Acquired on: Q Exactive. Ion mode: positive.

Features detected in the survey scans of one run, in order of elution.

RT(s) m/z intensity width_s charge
719 641.148 2.1e5 17 1
719 307.083 2.0e5 17 -
719 657.123 1.4e5 17 1
719 618.163 1.0e5 14 -
719 590.089 9.2e4 15 1
719 175.181 6.9e4 60 -
719 484.116 6.6e4 12 -
719 613.106 5.6e4 12 -
719 129.139 5.4e4 21 -
719 623.567 5.1e4 27 -
719 259.092 4.9e4 17 -
719 324.085 4.4e4 14 -
719 613.199 4.1e4 12 -
719 613.116 4.0e4 6 -
721 146.165 2.4e5 20 -
721 248.076 1.9e5 15 1
721 454.096 9.0e4 14 -
721 195.025 8.9e4 12 -
721 465.100 7.2e4 35 -
721 298.187 5.2e4 17 -
721 675.086 4.2e4 17 -
722 270.058 5.6e4 14 -
722 236.051 5.4e4 14 -
722 89.107 4.9e4 23 -
722 141.066 3.9e4 402 -
724 188.176 4.7e5 85 1
724 117.114 9.3e4 14 -
724 278.087 7.8e4 15 -
724 207.109 5.9e4 12 -
725 464.096 4.1e5 34 -
725 340.027 4.4e4 31 -
727 263.087 3.8e5 14 1
727 245.076 1.2e5 14 -
727 380.075 8.9e4 14 -
727 711.125 4.9e4 23 -
728 428.083 7.5e4 17 -
730 249.071 2.2e5 14 1
731 506.944 9.8e4 20 -
731 507.941 9.4e4 19 1
731 445.027 9.3e4 20 -
733 506.958 2.0e5 29 -
733 363.050 1.2e5 14 -
733 447.022 1.1e5 22 -
733 323.058 1.1e5 12 -
733 201.039 9.9e4 15 -
733 466.013 7.3e4 22 -
733 528.941 7.0e4 28 -
733 194.016 7.0e4 12 -
733 338.064 7.0e4 12 -
733 529.939 5.2e4 25 -
733 312.092 4.5e4 15 -
735 444.031 3.9e5 22 -
735 548.970 2.1e5 17 1
735 547.972 2.0e5 19 -
735 364.098 1.8e5 14 1
735 507.957 1.5e5 28 -
735 523.972 7.8e4 19 -
735 215.081 7.5e4 11 -
735 524.970 6.5e4 20 1
735 97.029 4.8e4 20 -
735 97.027 4.1e4 23 -
735 152.057 4.0e4 43 -
736 142.939 7.3e4 19 -
739 189.160 1.4e5 22 -
739 310.008 1.1e5 15 -
739 307.076 5.5e4 12 -
739 314.964 5.3e4 14 -
741 384.077 1.4e5 15 1
741 389.032 9.3e4 15 -
741 292.982 6.7e4 14 -
742 367.093 1.0e5 103 -
742 322.992 4.6e4 19 -
744 369.249 1.5e5 23 -
744 341.003 7.5e4 22 -
744 157.170 5.1e4 127 -
744 264.071 4.2e4 17 -
745 384.967 4.0e4 17 -
750 505.974 5.1e4 19 -
752 483.991 3.1e5 22 -
752 606.084 1.0e5 15 1
752 115.087 7.7e4 19 -
752 356.075 4.4e4 12 -
753 484.989 3.0e5 17 -
753 116.071 2.7e5 19 -
753 485.986 1.5e5 17 1
753 505.959 7.1e4 20 -
755 384.053 5.2e4 29 -
755 88.038 4.5e4 15 -
756 188.055 1.4e5 28 -
758 438.182 9.9e4 12 -
759 289.066 1.8e5 14 -
759 245.077 6.9e4 14 -
759 369.088 5.0e4 17 -
759 425.151 4.3e4 14 -
761 351.150 3.4e5 15 1
761 307.089 2.9e5 14 -
761 364.146 2.5e5 14 1
761 288.082 2.0e5 14 1
761 70.350 1.3e5 11 -
761 649.134 1.1e5 11 1
761 409.156 1.0e5 14 -
761 84.044 8.9e4 62 -
761 598.075 8.0e4 14 -
761 266.050 5.0e4 15 -
761 328.054 4.2e4 14 -
762 159.040 2.0e5 14 -
762 329.071 1.2e5 15 -
762 88.039 9.9e4 12 -
762 655.143 8.7e4 12 1
762 476.198 7.2e4 15 -
762 306.111 6.8e4 15 -
762 136.039 5.3e4 14 -
762 270.072 4.9e4 14 -
762 306.107 4.5e4 12 -
762 185.056 4.5e4 19 -
762 366.031 4.2e4 19 -
762 70.349 4.1e4 12 -
764 350.056 2.3e5 20 -
764 539.163 1.2e5 19 1
764 372.038 4.8e4 20 -
764 394.193 4.1e4 14 -
765 292.988 1.1e5 22 -
765 392.082 5.3e4 15 -
767 176.139 8.5e4 90 -
767 255.097 7.3e4 60 -
769 144.102 3.1e5 20 1
769 138.091 5.9e4 498 -
769 205.191 4.2e4 126 -
770 146.165 3.9e5 12 -
772 144.982 4.3e5 34 -
772 424.101 2.2e5 12 1
772 330.072 8.4e4 78 -
772 199.143 5.8e4 22 -
778 328.058 1.1e5 16 -
778 129.139 9.6e4 20 -
778 340.063 5.9e4 33 -
779 621.318 4.0e4 31 -
784 309.079 1.2e5 23 -
786 84.044 4.7e4 110 -
790 546.966 6.9e4 14 -
790 567.948 5.4e4 30 -
792 144.982 4.0e5 23 -
792 526.989 3.2e5 20 1
792 545.981 1.3e5 22 1
792 548.973 5.8e4 20 -
792 933.723 4.5e4 11 -
793 586.994 1.6e5 23 1
793 545.966 1.2e5 23 -
793 589.984 5.5e4 23 -
793 563.975 5.4e4 25 1
793 100.087 4.2e4 81 -
795 152.057 8.1e4 51 -
795 467.108 7.4e4 14 -
795 547.966 4.0e4 26 -
795 548.958 4.0e4 25 -
796 562.993 7.6e4 22 -
796 988.470 7.3e4 14 -
796 177.087 7.0e4 33 -
796 598.068 5.7e4 16 1
801 988.704 8.1e4 11 -
801 988.586 6.4e4 36 -
801 988.882 4.6e4 17 -
804 130.086 3.3e5 6 -
807 988.529 5.5e4 22 -
809 988.765 8.6e4 26 -
809 988.941 5.7e4 31 -
810 988.410 4.5e4 46 -
812 988.646 9.5e4 14 -
812 709.791 4.3e4 17 -
814 129.102 7.1e4 30 -
815 714.558 1.7e5 29 -
815 90.095 7.8e4 20 -
815 154.130 6.6e4 20 -
815 169.095 4.0e4 16 -
817 246.181 3.8e5 19 1
817 154.124 2.5e5 20 -
817 779.608 1.7e5 29 -
817 714.475 1.3e5 36 -
817 136.100 1.0e5 20 -
817 857.368 8.1e4 16 -
817 366.214 5.6e4 17 -
817 191.077 5.5e4 20 -
817 988.880 5.0e4 11 -
817 84.081 4.5e4 23 -
818 199.091 1.5e5 22 -
818 857.768 5.5e4 17 -
821 177.109 9.0e4 20 -
823 715.058 9.9e4 20 -
823 857.268 8.0e4 29 -
823 715.308 5.4e4 26 -
824 779.426 1.6e5 31 -
824 715.141 9.4e4 11 -
824 780.062 5.6e4 45 -
826 714.975 1.3e5 25 -
826 779.791 1.2e5 11 -
826 857.469 1.1e5 8 -
826 234.982 1.0e5 17 -
826 779.335 9.9e4 23 -
828 714.725 1.9e5 33 -
828 779.699 1.8e5 42 -
828 779.517 1.5e5 39 -
828 714.892 1.4e5 39 -
828 952.520 4.8e4 34 -
829 714.808 2.0e5 36 -
829 714.391 6.7e4 19 -
832 101.071 1.1e5 87 -
834 715.223 5.7e4 17 -
834 952.631 5.0e4 14 -
834 665.128 4.2e4 11 -
835 102.055 1.9e5 73 -
835 70.065 1.3e5 8 -
835 360.032 8.7e4 14 -
835 347.072 5.1e4 15 -
835 780.153 4.3e4 33 -
837 366.040 1.9e5 17 1
837 304.066 1.7e5 14 -
837 388.022 7.6e4 12 -
838 144.982 4.5e5 37 -
838 857.668 7.2e4 18 -
840 175.110 2.3e5 25 -
840 857.568 7.8e4 29 -
841 158.092 3.1e5 28 -
841 714.641 2.3e5 37 -
841 779.880 1.2e5 12 -
841 75.075 7.9e4 9 -
841 175.105 5.6e4 25 -
841 185.060 5.6e4 12 -
841 73.063 4.3e4 31 -
841 988.649 4.1e4 12 -
843 70.065 2.2e5 23 -
843 217.107 8.0e4 468 -
843 857.165 6.5e4 12 -
843 157.108 5.5e4 26 -
843 185.117 5.2e4 18 -
843 251.046 4.0e4 37 -
845 175.181 1.4e5 25 -
845 138.105 1.1e5 26 -
845 253.096 6.5e4 29 -
845 185.195 6.4e4 21 -
846 175.111 2.9e5 26 -
846 219.083 2.4e5 23 -
846 185.118 1.4e5 18 -
846 185.134 1.3e5 26 -
846 175.056 1.2e5 9 -
846 213.075 7.0e4 12 -
846 185.138 6.9e4 23 -
846 185.192 5.5e4 15 -
846 155.107 5.4e4 45 -
846 185.141 4.0e4 11 -
848 129.139 2.9e5 245 -
848 175.125 2.6e5 29 -
848 128.954 2.3e5 62 -
848 130.098 2.3e5 17 -
848 175.129 1.4e5 28 -
848 167.104 1.2e5 26 -
848 179.091 6.6e4 18 -
848 238.115 6.3e4 20 -
848 349.230 5.9e4 15 -
848 381.220 5.4e4 14 -
848 74.023 4.2e4 29 -
849 184.130 3.4e5 26 -
849 207.109 3.1e5 25 -
849 116.071 9.7e4 34 -
849 386.206 6.5e4 18 -
849 235.056 5.6e4 18 -
849 359.238 4.8e4 14 -
851 175.058 1.4e5 25 -
851 187.131 9.9e4 28 -
851 75.075 9.4e4 20 -
851 185.061 6.5e4 20 -
851 371.212 5.6e4 15 -
851 248.123 4.6e4 20 -
852 185.136 1.3e5 28 -
852 229.091 1.2e5 21 -
852 259.075 4.5e4 15 -
854 123.040 1.7e5 393 -
857 144.982 4.6e5 15 -
857 185.119 1.3e5 29 -
857 175.060 7.1e4 12 -
858 179.035 5.8e4 71 -
858 309.227 4.7e4 221 -
858 186.134 4.4e4 25 -
860 714.558 8.2e4 8 -
861 162.009 4.1e4 80 -
865 128.954 2.8e5 17 -
866 101.071 9.8e4 53 -
866 175.112 8.7e4 14 -
868 220.925 4.1e4 233 -
871 366.066 6.4e4 20 -
872 175.113 5.7e4 9 -
872 371.021 4.6e4 20 -
874 349.039 4.6e4 20 -
880 142.948 9.1e4 239 -
882 250.988 6.1e4 427 -
882 428.036 4.1e4 22 -
894 102.055 1.5e5 308 -
897 714.559 4.1e4 20 -
913 128.954 3.0e5 53 -
928 709.933 4.8e4 26 -
933 714.726 4.3e4 20 -
934 257.933 6.6e4 22 -
944 119.082 4.7e4 53 -
948 149.023 3.4e5 22 -
966 172.133 2.0e5 423 -
966 400.887 4.4e4 216 -
967 128.954 3.0e5 9 -
969 97.991 4.3e4 363 -
975 149.023 3.6e5 19 -
975 72.081 3.5e5 137 -
976 276.195 2.1e5 447 -
983 322.910 4.3e4 225 -
984 128.954 3.5e5 19 -
987 176.103 1.0e5 34 -
995 180.045 4.6e4 227 -
1000 72.081 4.2e5 23 -
1000 163.071 1.5e5 191 -
1000 145.986 6.4e4 160 -
1009 176.139 5.7e4 99 -
1011 164.067 1.9e5 375 -
1011 346.982 4.0e4 158 -
1015 72.081 4.1e5 47 -
1015 179.035 8.2e4 75 -
1015 367.093 5.9e4 71 -
1015 270.148 4.3e4 61 -
1023 164.103 1.0e5 53 -
1023 235.913 5.1e4 124 -
1025 146.980 4.4e5 138 -
1025 233.915 4.9e4 129 -
1026 274.994 6.2e4 180 -
1031 221.017 4.0e4 154 -
1040 135.077 2.4e5 9 -
1045 452.881 4.4e4 149 -
1046 375.937 6.2e4 202 1
1048 135.076 3.8e5 8 -
1049 351.937 9.0e4 190 -
1062 149.023 3.6e5 17 -
1063 374.903 1.1e5 124 -
1066 297.960 6.9e4 120 -
1073 72.081 4.2e5 95 -
1074 197.017 8.2e4 117 -
1074 273.960 6.0e4 103 -
1076 143.040 1.2e5 106 -
1077 144.928 1.8e5 61 -
1077 438.841 3.9e4 50 -
1079 296.926 7.5e4 47 -
1080 202.922 7.0e4 39 -
1082 186.944 1.2e5 34 1
1082 184.889 7.5e4 30 -
1082 164.930 6.2e4 67 -
1082 268.893 4.5e4 16 -
1082 184.920 4.0e4 20 -
1084 226.936 8.4e4 11 -
1084 292.908 7.6e4 9 -
1084 224.881 6.3e4 11 -
1084 358.879 5.1e4 9 -
1084 218.949 4.9e4 20 -
1084 290.853 4.5e4 9 -
1085 398.872 5.3e4 9 -
1085 464.844 5.1e4 11 -
1087 158.165 2.3e5 93 -
1091 146.980 4.5e5 118 -
1093 149.023 4.1e5 135 -
1093 129.139 3.4e5 98 -
1093 425.287 4.3e4 5 -
1094 103.955 8.1e4 156 -
1096 84.963 1.4e5 26 -
1096 484.896 9.2e4 13 -
1097 125.071 1.6e5 219 -
1097 286.928 7.6e4 9 -
1102 862.810 2.9e5 26 -
1102 128.969 2.6e5 32 -
1102 528.888 2.1e5 25 -
1102 332.869 1.2e5 20 -
1102 100.752 7.7e4 12 -
1103 870.701 4.0e5 26 -
1103 128.994 4.0e5 13 -
1103 660.779 1.4e5 15 -
1103 79.646 7.3e4 34 -
1105 128.946 4.3e5 19 -
1105 128.964 3.2e5 12 -
1105 519.838 3.0e5 25 -
1105 740.783 2.8e5 25 -
1105 168.954 2.8e5 31 -
1105 751.773 2.7e5 22 -
1105 697.320 2.5e5 20 -
1105 783.777 2.4e5 23 -
1105 908.745 1.7e5 9 -
1105 497.855 1.6e5 13 -
1105 398.840 8.7e4 17 -
1106 771.782 4.6e5 19 -
1106 718.801 4.5e5 25 -
1106 499.827 4.4e5 13 -
1106 487.868 4.2e5 28 -
1106 687.800 4.1e5 22 -
1106 274.897 4.0e5 29 -
1106 656.801 3.7e5 20 -
1106 169.980 3.6e5 31 -
1106 128.944 3.3e5 15 -
1106 907.778 3.2e5 20 -
1106 729.792 2.9e5 25 -
